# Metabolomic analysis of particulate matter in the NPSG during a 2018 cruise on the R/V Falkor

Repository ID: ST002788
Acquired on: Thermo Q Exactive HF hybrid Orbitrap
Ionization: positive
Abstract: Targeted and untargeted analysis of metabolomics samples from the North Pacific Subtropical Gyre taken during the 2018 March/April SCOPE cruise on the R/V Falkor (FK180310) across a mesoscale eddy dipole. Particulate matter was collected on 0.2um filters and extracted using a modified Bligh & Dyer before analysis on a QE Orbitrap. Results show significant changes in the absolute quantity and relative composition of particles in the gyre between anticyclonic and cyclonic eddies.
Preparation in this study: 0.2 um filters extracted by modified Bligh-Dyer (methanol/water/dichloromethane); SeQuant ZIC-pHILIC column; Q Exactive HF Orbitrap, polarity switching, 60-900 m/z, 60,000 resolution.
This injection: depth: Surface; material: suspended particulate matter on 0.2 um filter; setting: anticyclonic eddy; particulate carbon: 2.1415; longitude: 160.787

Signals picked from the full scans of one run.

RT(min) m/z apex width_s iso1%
9.28 108.081 3.6e4 16 -
9.30 128.118 1.9e5 7 -
9.30 114.103 1.8e5 5 -
9.30 151.087 1.6e5 6 -
9.30 112.087 1.2e5 6 -
9.30 551.561 1.0e5 31 -
9.30 88.088 8.3e4 4 -
9.30 227.277 3.7e4 7 -
9.30 578.562 3.7e4 9 -
9.30 83.038 3.6e4 13 -
9.31 86.072 2.2e5 3 -
9.31 121.076 8.6e4 5 -
9.31 139.098 8.6e4 6 -
9.31 874.572 7.3e4 27 -
9.31 666.055 6.3e4 44 -
9.31 127.098 6.1e4 12 -
9.31 76.027 4.7e4 10 -
9.31 71.061 4.0e4 5 -
9.31 309.552 3.9e4 16 -
9.33 209.981 9.1e4 61 -
9.33 187.108 7.9e4 5 -
9.33 758.030 2.9e4 10 -
9.34 207.984 2.0e5 66 -
9.34 205.986 1.8e5 70 -
9.34 211.984 1.3e5 51 -
9.34 111.040 1.1e5 48 -
9.34 219.960 8.9e4 42 -
9.34 185.981 7.5e4 54 -
9.34 598.023 5.5e4 11 -
9.34 601.069 4.7e4 33 -
9.36 111.069 1.2e5 5 -
9.36 117.114 8.8e4 4 -
9.36 234.990 5.1e4 11 -
9.36 130.980 4.9e4 23 -
9.36 360.507 4.3e4 7 -
9.39 170.010 1.3e5 51 -
9.39 184.968 7.4e4 57 -
9.39 180.073 5.5e4 17 -
9.39 176.992 4.5e4 30 -
9.39 186.971 3.8e4 30 -
9.41 183.984 1.5e5 58 -
9.41 168.954 1.2e5 64 -
9.41 170.958 1.1e5 28 -
9.41 182.971 8.0e4 54 -
9.41 128.983 6.1e4 44 -
9.41 602.017 5.7e4 25 -
9.41 359.509 5.2e4 30 -
9.42 174.988 1.6e5 59 -
9.42 181.986 1.4e5 57 -
9.44 162.076 1.0e5 8 -
9.44 118.058 3.3e4 11 -
9.45 209.987 1.6e5 52 -
9.45 172.007 1.0e5 59 -
9.47 275.135 5.5e4 9 -
9.47 301.906 5.4e4 11 -
9.47 200.002 4.8e4 48 -
9.47 167.958 4.4e4 20 -
9.47 93.022 3.6e4 12 -
9.47 165.114 3.5e4 13 -
9.48 168.961 1.5e5 49 -
9.48 174.995 1.3e5 33 -
9.48 117.991 1.2e5 17 -
9.48 293.923 1.0e5 15 -
9.48 117.955 9.4e4 42 -
9.48 252.904 7.9e4 12 -
9.48 157.939 6.2e4 9 -
9.48 119.988 5.2e4 17 -
9.48 159.936 3.5e4 18 -
9.48 132.984 3.2e4 17 -
9.48 174.011 2.8e4 10 -
9.50 120.066 1.3e5 11 -
9.50 200.962 9.4e4 9 -
9.50 265.930 9.0e4 13 -
9.50 383.852 8.3e4 12 -
9.50 266.914 7.3e4 12 -
9.50 236.927 6.3e4 12 -
9.50 250.907 6.2e4 13 -
9.50 263.933 4.8e4 14 -
9.50 279.950 4.3e4 8 -
9.51 185.031 1.4e5 14 -
9.51 198.965 1.1e5 13 -
9.51 385.850 9.7e4 8 -
9.51 277.953 9.0e4 16 -
9.51 293.931 6.0e4 15 -
9.51 158.081 5.7e4 14 -
9.51 267.927 5.6e4 11 -
9.51 387.847 5.4e4 10 -
9.51 381.856 3.9e4 4 -
9.51 198.149 3.0e4 8 -
9.53 186.028 2.2e5 14 -
9.53 294.885 9.9e4 8 -
9.53 158.077 8.0e4 19 -
9.53 275.956 7.5e4 15 -
9.53 296.882 6.8e4 8 -
9.53 292.888 6.3e4 10 -
9.53 234.929 5.3e4 12 -
9.54 99.980 2.2e5 17 -
9.54 257.990 1.6e5 6 -
9.54 145.001 1.3e5 17 -
9.54 259.987 1.2e5 6 -
